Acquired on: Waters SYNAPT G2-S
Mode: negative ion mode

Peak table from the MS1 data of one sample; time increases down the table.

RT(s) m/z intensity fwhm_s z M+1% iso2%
363 311.933 2.2e2 27 - - -
363 161.894 2.0e2 10 - - -
363 520.868 1.9e2 27 - - -
364 534.874 3.7e2 31 - - -
364 214.913 3.1e2 19 - - -
364 626.872 2.2e2 22 - - -
364 680.796 1.6e2 13 - - -
364 286.969 1.6e2 12 - - -
365 232.924 8.4e2 117 - - -
365 796.831 2.0e2 11 - - -
366 284.267 4.2e2 8 - - -
366 419.091 3.0e2 7 - - -
366 376.878 3.0e2 15 - - -
367 283.116 7.7e2 8 - - -
367 397.107 5.9e2 4 - - -
367 125.097 4.4e2 5 - - -
367 465.096 4.3e2 6 - - -
367 533.082 3.9e2 6 - - -
367 271.050 3.8e2 6 - - -
367 669.056 2.1e2 7 - - -
367 487.074 2.0e2 5 - - -
367 176.961 1.7e2 13 - - -
368 430.835 2.9e2 9 - - -
368 718.852 2.5e2 19 - - -
368 648.826 2.4e2 14 - - -
368 616.822 2.2e2 29 - - -
368 279.859 1.6e2 7 - - -
368 244.916 1.6e2 15 - - -
370 176.929 4.5e2 11 - - -
370 397.860 4.0e2 16 - - -
370 255.085 3.0e2 6 - - -
370 602.863 2.9e2 19 - - -
370 562.898 2.3e2 27 - - -
370 280.965 1.9e2 10 - - -
370 150.939 1.6e2 9 - - -
371 102.971 4.4e2 9 - - -
371 308.918 4.0e2 10 - - -
371 171.102 3.1e2 9 - - -
371 210.905 2.3e2 17 - - -
371 478.847 2.0e2 6 - - -
371 456.858 2.0e2 14 - - -
371 460.836 1.8e2 18 - - -
371 99.926 1.7e2 8 - - -
371 281.100 1.6e2 14 - - -
372 232.915 3.9e2 20 - - -
372 502.893 2.7e2 7 - - -
372 480.851 2.6e2 24 - - -
372 400.866 2.4e2 18 - - -
372 253.105 2.4e2 4 - - -
372 328.902 2.2e2 14 - - -
372 216.945 1.8e2 12 - - -
372 320.885 1.6e2 7 - - -
373 271.874 3.8e2 16 - - -
373 660.853 3.8e2 8 - - -
373 670.818 2.6e2 21 - - -
373 132.928 2.4e2 26 - - -
373 838.760 2.1e2 9 - - -
373 365.888 2.0e2 14 - - -
374 170.945 4.8e2 16 - - -
374 292.985 3.6e2 31 - - -
374 322.893 3.0e2 34 - - -
374 117.929 2.7e2 18 - - -
374 181.976 2.7e2 11 - - -
374 580.863 2.1e2 11 - - -
375 582.878 8.8e2 31 - - -
376 358.874 3.1e2 24 - - -
376 167.918 2.6e2 23 - - -
376 420.905 2.6e2 64 - - -
376 239.871 2.0e2 18 - - -
376 514.857 1.9e2 23 - - -
376 173.082 1.8e2 12 - - -
377 185.118 3.7e2 4 - - -
377 251.089 2.1e2 7 - - -
377 496.945 1.7e2 12 - - -
378 335.025 5.7e2 5 - - -
378 235.065 4.7e2 5 - - -
378 184.950 1.9e2 45 - - -
379 339.037 9.3e2 6 - - -
379 407.024 7.6e2 4 - - -
379 169.087 7.2e2 6 - - -
379 267.037 6.3e2 4 - - -
379 684.990 6.0e2 4 - - -
379 542.998 5.5e2 5 - - -
379 509.135 4.8e2 4 - - -
379 165.090 3.6e2 4 - - -
379 610.984 3.2e2 7 - - -
379 226.877 3.2e2 11 - - -
379 262.927 2.8e2 42 - - -
379 141.092 2.7e2 5 - - -
379 521.913 2.3e2 16 - - -
379 240.873 2.0e2 7 - - -
379 234.871 2.0e2 12 - - -
379 398.907 1.8e2 5 - - -
380 225.113 7.8e2 4 - - -
380 333.093 6.3e2 4 - - -
380 328.904 3.3e2 35 - - -
380 226.965 2.0e2 11 - - -
380 692.830 1.8e2 28 - - -
382 308.891 3.6e2 16 - - -
382 196.920 3.4e2 11 - - -
